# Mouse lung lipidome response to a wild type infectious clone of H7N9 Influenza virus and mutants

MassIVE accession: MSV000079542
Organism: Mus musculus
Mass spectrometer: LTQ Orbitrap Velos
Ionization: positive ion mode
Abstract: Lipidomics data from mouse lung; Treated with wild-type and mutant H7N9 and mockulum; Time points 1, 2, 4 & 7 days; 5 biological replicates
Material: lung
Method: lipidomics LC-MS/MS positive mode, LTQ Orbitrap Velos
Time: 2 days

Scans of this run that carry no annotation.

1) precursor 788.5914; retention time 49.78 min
strong (>30%): 603.5786 647.5585 184.0001
medium (5-30%): 730.6064 770.6477 604.2446
weak (<5%): 729.5413

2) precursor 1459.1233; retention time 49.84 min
strong (>30%): 939.6282 756.5753 703.5907
medium (5-30%): 770.6614
weak (<5%): 717.6399

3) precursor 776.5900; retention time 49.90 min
strong (>30%): 635.5193 183.9603 758.5944
medium (5-30%): 718.5573 591.5133 551.5745 741.1276 717.5446 392.3036
weak (<5%): 759.5182 716.5742 636.4487 757.7358 385.2004

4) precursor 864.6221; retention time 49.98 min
strong (>30%): 806.7284 679.6073 846.6458
medium (5-30%): 804.7244 801.5651 779.6464 184.0855 805.7664 828.5293 819.7766 783.7700 683.8431 623.6665 678.6036 723.6611 562.4226 563.3038 829.7926

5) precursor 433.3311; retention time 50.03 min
strong (>30%): 289.0640 275.0536 415.2790 320.8720 141.0454 127.0749 322.8862 85.0667
medium (5-30%): 293.1205 307.1532 416.2809 414.3381 148.9204 397.2820 318.9270 99.1256 398.3188 388.2898

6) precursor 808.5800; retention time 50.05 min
strong (>30%): 184.0172 623.5574 591.5873
medium (5-30%): 726.6349 184.9842 790.6382 749.5802 186.0751 667.6019
weak (<5%): 745.7675 482.3748 748.7583

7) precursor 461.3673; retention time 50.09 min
strong (>30%): 149.0234
weak (<5%): 184.0748

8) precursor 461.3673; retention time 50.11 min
strong (>30%): 289.0835 303.0952 141.0796 155.0474 307.1917 99.1012 321.2651
medium (5-30%): 85.1117 443.3366 148.9995 442.6900
weak (<5%): 416.3744 444.3306 184.1035 167.0498

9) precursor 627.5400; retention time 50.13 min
strong (>30%): 341.2835
medium (5-30%): 237.0490 238.0193 269.1875 341.9745

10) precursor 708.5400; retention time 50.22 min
strong (>30%): 184.0736
medium (5-30%): 185.0772 186.0780

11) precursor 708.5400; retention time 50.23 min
strong (>30%): 184.0268 185.0213
medium (5-30%): 186.0076

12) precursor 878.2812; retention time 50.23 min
strong (>30%): 184.0731
medium (5-30%): 695.4941 305.9825 355.0692 791.4515 146.9813 422.8771 106.8577 745.4359 583.5603 798.7289 401.3913 445.0395 236.0332 131.0240 799.7884 466.8806 239.8559

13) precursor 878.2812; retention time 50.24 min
strong (>30%): 355.0406 815.1340 819.5178 445.1466 371.0761
medium (5-30%): 503.0665 429.0502 860.6134 281.0089 340.9798 266.9232 623.5710 859.8702 519.1335 577.0787 791.5214 818.4995 695.5924

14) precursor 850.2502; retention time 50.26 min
strong (>30%): 815.3339 355.0533 665.5512
medium (5-30%): 503.0950 371.0578 577.0206 445.1062 832.7872 814.7233 429.0461 281.0316 341.0485 512.3639 831.8524 183.9844 519.2162 790.9390 763.4275

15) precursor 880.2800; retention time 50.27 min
strong (>30%): 817.2975 820.5131 793.6281 355.0547 357.0825 356.0477 862.6726 816.5959 821.6201 505.1823 373.1610 695.7902
medium (5-30%): 371.1774 861.6636 431.1702 447.2002 844.3459 372.1362

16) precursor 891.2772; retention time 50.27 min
strong (>30%): 184.0737
medium (5-30%): 185.0774 146.9821 705.6603 586.1379 767.4496 762.2653 559.6245 439.7901 552.8228 306.0460 630.0273 308.9613

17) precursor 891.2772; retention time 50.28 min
strong (>30%): 707.5649 706.5876 728.6941 729.6737 873.5966 708.6031
medium (5-30%): 872.7107 833.6096 831.5696 832.6232 845.8199 792.7238 859.6482 651.6049 745.6963 803.9612 635.3716 721.6091

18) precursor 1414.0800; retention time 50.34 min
strong (>30%): 707.5729 708.5566 706.5880
medium (5-30%): 721.6088 720.5880 722.5839 890.6387
weak (<5%): 1355.0590 891.6245

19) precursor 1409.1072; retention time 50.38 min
strong (>30%): 890.6370 889.6637 706.5436 707.5978 704.5991 703.5952
medium (5-30%): 720.6127 721.6832
weak (<5%): 686.6648 1351.1085 718.6130 717.6476

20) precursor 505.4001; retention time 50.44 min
strong (>30%): 487.4510 460.2201 488.3642
medium (5-30%): 283.1702 496.8531 446.3055 417.2987 280.9577 469.4887 489.3206 282.0450 470.3589 447.2544 237.0612 164.9928 401.7276 379.3360 335.7732

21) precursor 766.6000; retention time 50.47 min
strong (>30%): 625.5673 183.9736 707.5096 721.4556
medium (5-30%): 708.5697 748.5220 583.5042 624.5728 623.6438 496.3782 749.5945
weak (<5%): 480.4068 728.6793 184.9080 661.5359 364.3106 703.7107

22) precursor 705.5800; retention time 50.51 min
strong (>30%): 184.0131
medium (5-30%): 185.1209 687.6419 186.0168 564.4395
weak (<5%): 133.8732

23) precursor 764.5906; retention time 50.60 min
strong (>30%): 623.5797 706.6105
medium (5-30%): 184.0661 746.5604

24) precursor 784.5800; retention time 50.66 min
strong (>30%): 183.9766
medium (5-30%): 599.5052 184.9873 766.5339 643.5477 186.0568 725.5703 261.9785
weak (<5%): 478.4323

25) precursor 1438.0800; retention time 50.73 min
strong (>30%): 732.5477 706.5640
medium (5-30%): 746.6218 720.5863 889.6390 1379.0665 915.6604
weak (<5%): 733.2403 707.5513

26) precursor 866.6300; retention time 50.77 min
strong (>30%): 681.6527 848.5790 807.5537 808.6060
medium (5-30%): 849.7043 183.9855 806.6385 683.5443 803.7761 830.6663 647.5424 680.7294 728.6832 506.4305 757.6801 767.6990 754.5751 764.7517

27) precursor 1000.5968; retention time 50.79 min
strong (>30%): 982.7610 806.6005 706.7070 941.7772 974.0397 824.5347 760.4204 733.3824 854.6454 258.1021
medium (5-30%): 862.5505 810.6294 524.4927 955.3148 804.6343 887.6246 704.5017 304.0958

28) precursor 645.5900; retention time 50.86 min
strong (>30%): 184.0729
medium (5-30%): 530.1594 537.9674 146.8670 183.9493
weak (<5%): 285.1553 165.9576 370.3223 140.8976 311.6712

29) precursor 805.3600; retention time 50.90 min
strong (>30%): 745.5554 746.5455 184.0068
medium (5-30%): 744.6375 621.6318 786.7241 622.6018 787.5707 548.4175 478.4282
weak (<5%): 450.3344 184.9956

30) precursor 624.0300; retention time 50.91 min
strong (>30%): 184.0246 606.3926
medium (5-30%): 605.4340 607.2751 561.5986 578.5524 565.3967 313.3192 339.3127 564.4091 567.3914 439.4477 185.0388 496.4284 337.3496 369.1675 221.0957 615.1685

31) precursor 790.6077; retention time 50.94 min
strong (>30%): 732.6166 649.5770 605.5902
medium (5-30%): 184.1010 772.5942
weak (<5%): 731.8586

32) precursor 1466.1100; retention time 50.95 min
strong (>30%): 733.6379 734.6165 732.6616
medium (5-30%): 747.6433 748.6567 746.6736 1407.0714 916.7487
weak (<5%): 917.6940

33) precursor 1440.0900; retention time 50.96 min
strong (>30%): 733.5835 707.5842 734.5627 706.5956 732.5729 708.5663
medium (5-30%): 747.5946 721.6200 1380.9862 722.6260 746.5771 748.5891 720.5828 890.6519
weak (<5%): 917.7045 916.6395 891.6736 889.7003

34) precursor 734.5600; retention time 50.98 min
strong (>30%): 184.0492
medium (5-30%): 184.9963 186.0000

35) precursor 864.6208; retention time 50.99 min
strong (>30%): 806.6604 679.6566 846.6818
medium (5-30%): 805.5476 804.5979 651.6964 681.5463 801.5095 184.0510 763.6631 847.7446 807.4547 637.4073 222.1183 713.8066 729.5510
weak (<5%): 600.6498 504.4696

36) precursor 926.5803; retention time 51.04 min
strong (>30%): 908.7462 867.6772
medium (5-30%): 824.5969 660.5775 882.6378 584.7152 784.7786 478.3283 743.6763 890.8090 378.1867 670.4534 917.0706 741.6990 617.6093 608.5437 884.7069 836.2830

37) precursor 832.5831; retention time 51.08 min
strong (>30%): 184.0056
medium (5-30%): 772.5360 814.5306 647.5797 355.0457 771.5996
weak (<5%): 773.5955

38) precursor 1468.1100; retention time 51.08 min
strong (>30%): 184.0734
medium (5-30%): 185.0772 186.0779 125.0000
weak (<5%): 98.9844

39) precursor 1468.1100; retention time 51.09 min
strong (>30%): 734.6246 735.6117 733.6241
medium (5-30%): 736.6265 732.6479 748.6216 747.6211 749.6271 1409.2241 917.7465
weak (<5%): 918.6976 746.7271 919.7482 916.7595

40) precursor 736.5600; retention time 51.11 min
strong (>30%): 183.9866 185.9863 184.9540
medium (5-30%): 186.9685 677.5297

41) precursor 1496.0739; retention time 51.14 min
strong (>30%): 748.4758 764.7024 732.6293 1130.0521
medium (5-30%): 1437.1890 746.6649 762.5912 778.6942 763.6711 931.6832 790.8611 1131.0016 749.4976 1129.1149 706.7023 750.4308 734.8232
weak (<5%): 733.6522

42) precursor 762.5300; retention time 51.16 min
strong (>30%): 184.0333 744.5868 577.5641
medium (5-30%): 703.5249 621.5558 702.4596
weak (<5%): 478.4305 185.0445 579.5518 476.3782 510.4449

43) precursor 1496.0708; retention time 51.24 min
strong (>30%): 766.6737 749.6157 732.7317 1131.6868 748.6157 733.6727 1439.0986 765.7332 1132.5192 750.6980
medium (5-30%): 734.7255 764.7369 780.6268 1480.3638 857.0540 949.7255 1465.9513 778.6685

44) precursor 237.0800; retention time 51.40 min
strong (>30%): 116.9683 195.0362
medium (5-30%): 237.0801 134.9789
weak (<5%): 152.9894

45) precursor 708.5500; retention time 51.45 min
strong (>30%): 184.0734
medium (5-30%): 185.0771 186.0777

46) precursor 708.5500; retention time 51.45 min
strong (>30%): 184.0007 185.0128
medium (5-30%): 186.0196

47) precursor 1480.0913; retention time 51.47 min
strong (>30%): 748.6049 732.6158
medium (5-30%): 747.7910 1421.1031 762.5114 746.6003
weak (<5%): 931.6761

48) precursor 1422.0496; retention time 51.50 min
strong (>30%): 732.6429 690.5986
medium (5-30%): 1404.1947 689.6790 716.7415 1362.9861 694.6064 748.6901 915.8296 1281.5559 672.4858 673.6021 899.8624 1364.0242 1057.2920 733.6038 687.4269
weak (<5%): 1271.1863

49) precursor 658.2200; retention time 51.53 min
strong (>30%): 237.0794 239.0761 238.0797
medium (5-30%): 163.0606
weak (<5%): 313.0955 223.0637

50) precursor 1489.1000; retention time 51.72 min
strong (>30%): 783.6311 782.6377 706.6154 707.6006
medium (5-30%): 756.6160 966.7437 797.6558 796.6902 757.6426 755.6516 720.6276 1430.1721 721.7075 784.6375 965.7360 733.6726 967.7021 732.5747

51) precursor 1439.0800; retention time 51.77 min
strong (>30%): 733.6124 706.6279 732.6215 707.6061
medium (5-30%): 747.6527 916.7421 721.6324 720.6115 1380.1104 746.6373 915.6652 734.6063 917.7517 890.7380
weak (<5%): 705.7971 889.6802

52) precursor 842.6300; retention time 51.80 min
strong (>30%): 657.6168 784.6418
medium (5-30%): 656.6439 824.5188 783.6207 655.6367
weak (<5%): 183.9891 782.6270 701.5582 825.6133

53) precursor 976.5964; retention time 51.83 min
strong (>30%): 958.8090 947.3026 917.8231
medium (5-30%): 782.6852 680.5350 921.5767 916.7937 793.6355 705.6587 932.7350 858.9471 375.1591 856.9791 914.4862 480.2121 959.4940 720.6439 512.5646

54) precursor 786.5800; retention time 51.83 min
strong (>30%): 184.0734 185.0771 186.0778
medium (5-30%): 645.4850 187.0811
weak (<5%): 164.0084 124.9999 623.5033 120.9664

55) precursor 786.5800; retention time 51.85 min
strong (>30%): 184.0081 743.5098 645.5308 184.9949 186.0161
medium (5-30%): 727.4990 187.0260 768.5366 663.5791
weak (<5%): 786.5724

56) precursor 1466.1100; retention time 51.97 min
strong (>30%): 733.6373 734.6228 732.6382
medium (5-30%): 747.6482 748.6372 746.6531 916.7189 1407.2023
weak (<5%): 917.7158 915.7219

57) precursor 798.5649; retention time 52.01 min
strong (>30%): 780.6022 183.9882 414.2728
medium (5-30%): 739.5474 738.5643 385.2898 740.5811 613.6149 615.6750 478.3431
weak (<5%): 657.6903 781.6206 496.3788 614.5890

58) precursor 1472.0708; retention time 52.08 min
strong (>30%): 782.7695 740.6998 732.6417 690.6401 766.7285 1413.1532 796.5333
medium (5-30%): 758.7000 923.6852 1105.9661 1349.0065 746.6921 784.8898 714.6868 682.0687 739.7789 734.6631 780.7656

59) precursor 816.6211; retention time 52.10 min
strong (>30%): 758.6005 675.5531 631.6118
medium (5-30%): 183.9882 798.6146 630.6603
weak (<5%): 629.6252 756.7266

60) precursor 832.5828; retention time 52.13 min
strong (>30%): 183.9983 772.6044
medium (5-30%): 773.5370 814.6538 647.5576 648.5823 355.0910
weak (<5%): 771.5559 813.7992

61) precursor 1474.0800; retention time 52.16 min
strong (>30%): 742.6564 732.4703
medium (5-30%): 716.7965 1415.2128 754.6890 772.7472 843.8575 1386.2195 715.7040 1457.3070 891.3484 1300.0139 873.5206 571.5271 757.8342 758.5552 733.8484 518.2397

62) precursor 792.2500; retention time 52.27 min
strong (>30%): 650.5876 651.6100 743.1798
medium (5-30%): 505.1202 757.2639 649.6039 503.1869 431.1032 184.0860 504.1499 429.2134
weak (<5%): 521.1735 281.0424 430.2012 447.2060 373.0710 357.1124 445.1373

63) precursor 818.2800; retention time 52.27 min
strong (>30%): 503.1046 741.1381 429.0940 281.0378 755.2761
medium (5-30%): 371.1463 445.1935 355.1150 676.6241 677.5729 633.6952 519.1508 340.9694 184.0861 297.1293
weak (<5%): 800.5951 799.8080 649.7016

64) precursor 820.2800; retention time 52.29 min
strong (>30%): 505.1175 761.5051 743.1816 503.1804 504.1649 757.2268 280.9886 431.1249
medium (5-30%): 183.9777 447.1467 371.1270 760.6528 429.1324 802.6764 357.1045 355.0558 742.2838 373.1247

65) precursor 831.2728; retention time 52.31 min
strong (>30%): 647.5000 184.0732 146.9818 648.5041
medium (5-30%): 625.5189 771.4935 626.5244 772.4944
weak (<5%): 339.2899 185.0766

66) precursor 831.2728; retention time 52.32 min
strong (>30%): 771.5415 772.5073
medium (5-30%): 647.5219 648.5724

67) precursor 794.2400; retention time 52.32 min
strong (>30%): 184.0731
medium (5-30%): 185.0769 357.0676
weak (<5%): 237.0773 356.0700

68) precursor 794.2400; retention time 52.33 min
strong (>30%): 745.0935 505.1143 759.1808
medium (5-30%): 507.1125 506.1756 431.0682 184.0641 652.5383 504.1644 653.5336 449.1821 447.0957 432.0953 373.0654 357.0902 433.0378 283.0214 281.0764

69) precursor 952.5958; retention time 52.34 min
strong (>30%): 934.8040 353.1848 893.7382 878.6709 824.6102 505.6831 694.6155 767.6064 692.6376 870.6980 860.8491
medium (5-30%): 464.5088 347.2156 376.0170 935.7421 478.3181 894.5010 549.4358

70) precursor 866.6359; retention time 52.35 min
strong (>30%): 681.7007 848.6781
medium (5-30%): 808.5980 807.5763 725.6631 790.6400 184.0051 682.4341 806.6652 683.5039 784.5239 849.5312 822.7509
weak (<5%): 858.2074 768.6527 680.8605 803.5819 732.5316

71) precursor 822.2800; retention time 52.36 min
strong (>30%): 762.5924 804.6912 745.2886 505.1551 184.0071 759.3503 507.1930 763.4982
medium (5-30%): 431.1630 433.2086 506.1455 803.7238 637.5988 744.5081 504.1627 281.1708 605.6608 638.5288

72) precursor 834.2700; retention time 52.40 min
strong (>30%): 184.0146
medium (5-30%): 649.5938 774.6099 816.5835 446.3820 184.9840 627.6034 773.6711 355.0772 389.3075 775.5186
weak (<5%): 747.6492 815.7830 206.9759 208.0122

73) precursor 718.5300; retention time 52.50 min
strong (>30%): 577.5449
medium (5-30%): 576.6294 183.9722 575.5574 549.5100

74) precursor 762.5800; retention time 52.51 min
strong (>30%): 621.5216 719.4999 184.0249
medium (5-30%): 184.9990 186.0199 639.5237
weak (<5%): 622.3268 720.3218 186.9398 744.6355
